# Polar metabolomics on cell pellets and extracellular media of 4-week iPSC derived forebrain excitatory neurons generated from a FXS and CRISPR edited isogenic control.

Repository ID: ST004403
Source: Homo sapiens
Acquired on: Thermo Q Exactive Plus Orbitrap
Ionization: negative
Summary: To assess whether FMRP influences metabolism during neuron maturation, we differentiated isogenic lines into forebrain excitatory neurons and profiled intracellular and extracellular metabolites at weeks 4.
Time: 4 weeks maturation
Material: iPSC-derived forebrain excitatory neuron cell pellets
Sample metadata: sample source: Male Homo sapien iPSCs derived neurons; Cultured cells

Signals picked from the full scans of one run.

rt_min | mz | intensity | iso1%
2.38 | 301.121 | 9.4e5 | 19
2.40 | 129.091 | 3.6e6 | 8
2.40 | 556.234 | 2.2e6 | 29
2.40 | 524.208 | 1.5e6 | 27
2.40 | 237.124 | 1.1e6 | 14
2.40 | 171.102 | 8.3e5 | 9
2.40 | 163.076 | 8.3e5 | 14
2.40 | 285.127 | 5.2e5 | 18
2.40 | 542.219 | 7.5e5 | 27
2.40 | 554.219 | 4.9e5 | 31
2.42 | 129.055 | 5.0e6 | 8
2.42 | 115.075 | 4.5e6 | 7
2.42 | 116.906 | 3.0e6 | -
2.42 | 118.903 | 2.9e6 | -
2.42 | 160.896 | 1.2e6 | -
2.42 | 120.900 | 1.1e6 | -
2.42 | 149.060 | 7.6e5 | -
2.42 | 236.093 | 6.0e5 | 12
2.42 | 398.088 | 1.1e7 | 14
2.44 | 135.044 | 2.6e7 | 9
2.44 | 134.006 | 1.3e6 | 10
2.44 | 162.893 | 1.1e6 | -
2.44 | 171.011 | 6.9e5 | -
2.45 | 283.119 | 1.8e6 | 15
2.47 | 213.964 | 1.7e6 | 8
2.49 | 150.066 | 6.4e5 | -
2.64 | 166.054 | 9.4e5 | -
2.66 | 190.054 | 7.5e5 | -
2.76 | 101.060 | 6.0e6 | -
2.78 | 91.021 | 6.6e5 | -
2.80 | 106.040 | 8.3e6 | -
2.93 | 115.039 | 5.8e5 | -
2.95 | 166.054 | 9.2e5 | -
2.95 | 98.948 | 8.9e5 | -
2.95 | 222.100 | 6.4e5 | -
3.12 | 353.049 | 1.2e6 | 22
3.12 | 135.011 | 7.8e5 | -
3.14 | 121.028 | 1.0e7 | 8
3.21 | 126.935 | 3.5e6 | 2
3.21 | 82.945 | 6.4e5 | -
3.31 | 183.066 | 1.5e6 | 10
3.43 | 166.053 | 1.0e6 | -
3.46 | 106.040 | 7.6e6 | -
3.46 | 91.029 | 1.4e6 | -
3.53 | 87.044 | 1.7e6 | -
3.63 | 106.040 | 6.3e6 | -
3.67 | 168.066 | 6.3e5 | 10
3.79 | 131.035 | 9.1e5 | 7
4.08 | 121.028 | 6.6e5 | -
4.25 | 110.975 | 3.4e6 | -
4.33 | 106.040 | 5.7e6 | -
4.35 | 110.957 | 6.1e5 | -
4.40 | 132.056 | 1.6e6 | -
4.40 | 73.028 | 1.3e6 | 4
4.42 | 150.066 | 4.9e5 | -
4.47 | 437.215 | 4.9e5 | -
4.49 | 219.106 | 1.5e6 | -
4.49 | 166.053 | 9.2e5 | -
4.49 | 82.953 | 6.7e5 | -
4.57 | 218.103 | 1.5e7 | -
4.57 | 121.028 | 5.8e5 | -
4.59 | 181.050 | 6.2e5 | 10
4.61 | 343.073 | 6.3e5 | 25
4.66 | 94.979 | 3.3e6 | -
4.66 | 147.044 | 1.5e6 | -
4.71 | 145.051 | 1.5e6 | -
4.71 | 131.035 | 7.8e5 | 10
4.71 | 157.051 | 6.0e5 | -
4.73 | 190.071 | 1.4e6 | -
4.76 | 94.989 | 2.6e6 | -
4.76 | 351.133 | 1.2e6 | 19
4.78 | 338.037 | 1.1e6 | 13
4.78 | 170.091 | 9.1e5 | -
4.78 | 172.957 | 6.1e5 | -
4.78 | 146.045 | 5.2e5 | -
4.80 | 164.071 | 7.3e7 | 10
4.80 | 147.044 | 2.8e6 | 10
4.81 | 328.046 | 7.4e5 | 13
4.83 | 83.024 | 1.4e6 | -
4.83 | 135.030 | 5.5e5 | -
4.85 | 89.023 | 5.4e6 | -
4.88 | 160.061 | 8.2e5 | 11
4.95 | 89.023 | 6.6e6 | -
4.97 | 132.056 | 1.2e6 | -
4.99 | 411.057 | 5.7e5 | 19
5.02 | 109.040 | 1.3e6 | -
5.02 | 115.075 | 5.1e5 | -
5.09 | 89.023 | 6.5e6 | -
5.11 | 128.034 | 1.2e6 | -
5.14 | 83.024 | 1.2e6 | -
5.14 | 130.040 | 5.5e5 | -
5.19 | 196.072 | 3.3e7 | 9
5.19 | 137.103 | 5.1e5 | -
5.21 | 110.071 | 7.4e5 | -
5.30 | 106.040 | 8.3e6 | 6
5.30 | 107.035 | 3.1e6 | 5
5.30 | 83.024 | 1.9e6 | -
5.30 | 109.039 | 1.8e6 | -
5.30 | 132.056 | 1.8e6 | -
5.30 | 131.090 | 1.7e6 | -
